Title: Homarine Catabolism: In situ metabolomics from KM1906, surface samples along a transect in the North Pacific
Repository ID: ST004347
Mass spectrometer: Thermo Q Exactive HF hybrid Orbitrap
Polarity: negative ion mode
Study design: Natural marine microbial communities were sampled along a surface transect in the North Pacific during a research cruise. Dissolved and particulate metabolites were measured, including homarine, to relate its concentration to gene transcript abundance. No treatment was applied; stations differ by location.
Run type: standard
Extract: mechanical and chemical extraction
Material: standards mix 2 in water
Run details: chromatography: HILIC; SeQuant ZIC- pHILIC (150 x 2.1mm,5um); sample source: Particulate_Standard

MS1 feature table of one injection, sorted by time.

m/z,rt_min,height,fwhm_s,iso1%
134.035,11.10,1.3e5,7,-
93.008,11.10,7.5e4,12,-
331.027,11.10,6.3e4,11,-
210.077,11.10,5.7e4,10,-
147.066,11.12,7.3e4,8,-
212.017,11.13,1.3e5,49,-
239.140,11.13,6.2e4,16,-
377.002,11.13,5.7e4,20,-
368.038,11.15,2.0e5,15,-
424.033,11.15,8.5e4,7,-
151.039,11.15,7.2e4,9,-
136.936,11.16,8.2e4,20,-
414.876,11.16,7.2e4,12,-
273.883,11.16,6.0e4,6,-
397.988,11.19,1.3e5,18,-
61.017,11.19,1.3e5,20,-
391.125,11.19,8.0e4,11,-
206.163,11.19,7.6e4,27,-
144.974,11.19,7.0e4,37,-
215.082,11.19,5.6e4,21,-
212.240,11.19,5.6e4,7,-
208.020,11.21,8.7e4,13,-
146.024,11.21,6.2e4,14,-
116.933,11.21,5.7e4,5,-
135.035,11.22,6.3e4,20,-
320.011,11.25,2.6e5,12,-
102.055,11.25,1.8e5,20,-
165.040,11.25,7.2e4,27,-
128.034,11.25,6.1e4,24,-
85.028,11.27,2.7e5,22,-
168.027,11.27,2.2e5,17,-
114.935,11.28,1.0e5,14,-
212.134,11.28,1.0e5,18,-
99.044,11.28,6.5e4,28,-
199.007,11.30,8.7e4,49,-
189.040,11.30,8.2e4,10,-
684.083,11.31,1.5e5,12,-
477.042,11.31,9.3e4,14,-
226.096,11.31,7.4e4,20,-
132.056,11.33,4.1e5,10,-
145.051,11.33,3.3e5,5,-
120.056,11.33,2.6e5,6,-
131.035,11.33,2.2e5,4,-
148.051,11.33,2.1e5,7,-
171.066,11.33,1.7e5,10,-
130.040,11.33,1.7e5,5,-
81.045,11.33,1.6e5,9,-
162.066,11.33,8.1e4,7,-
159.029,11.33,5.6e4,5,-
95.024,11.34,7.7e4,17,-
201.040,11.34,7.7e4,16,-
227.057,11.34,5.6e4,7,-
143.034,11.34,5.3e4,7,-
181.013,11.34,5.1e4,9,-
281.248,11.36,6.5e4,4,-
173.961,11.36,5.7e4,11,-
399.064,11.37,1.6e5,17,-
173.045,11.39,4.0e5,19,-
247.081,11.39,3.3e5,18,-
154.061,11.39,1.1e5,18,-
403.945,11.40,1.7e5,16,-
198.954,11.40,9.0e4,53,-
242.176,11.40,7.9e4,24,-
111.936,11.40,6.5e4,10,-
124.011,11.40,5.5e4,6,-
104.034,11.42,7.1e4,23,-
157.086,11.42,5.8e4,7,-
191.055,11.43,2.0e5,37,-
325.968,11.43,1.5e5,17,-
102.027,11.43,1.2e5,19,-
213.976,11.43,1.1e5,17,-
63.961,11.43,6.9e4,18,-
560.875,11.45,1.6e5,4,-
134.035,11.45,1.6e5,8,-
122.035,11.45,1.5e5,10,-
147.066,11.45,8.4e4,12,-
279.949,11.45,7.4e4,18,-
108.019,11.45,6.1e4,5,-
133.013,11.45,5.5e4,16,-
173.984,11.46,1.3e5,14,-
249.970,11.48,6.7e4,23,-
273.883,11.48,5.1e4,12,-
215.082,11.48,5.0e4,9,-
313.015,11.50,8.8e4,11,-
116.933,11.50,7.1e4,18,-
239.140,11.50,6.9e4,13,-
112.998,11.50,6.9e4,7,-
124.051,11.50,6.3e4,5,-
111.019,11.50,6.1e4,10,-
281.248,11.50,6.0e4,7,-
132.056,11.51,3.9e5,8,-
78.966,11.51,2.2e5,251,-
189.040,11.51,8.5e4,20,-
167.996,11.51,8.4e4,23,-
165.040,11.51,7.2e4,32,-
61.001,11.53,2.4e5,5,-
191.019,11.53,8.4e4,30,-
143.070,11.53,6.8e4,7,-
94.962,11.53,5.3e4,11,-
95.951,11.53,5.0e4,10,-
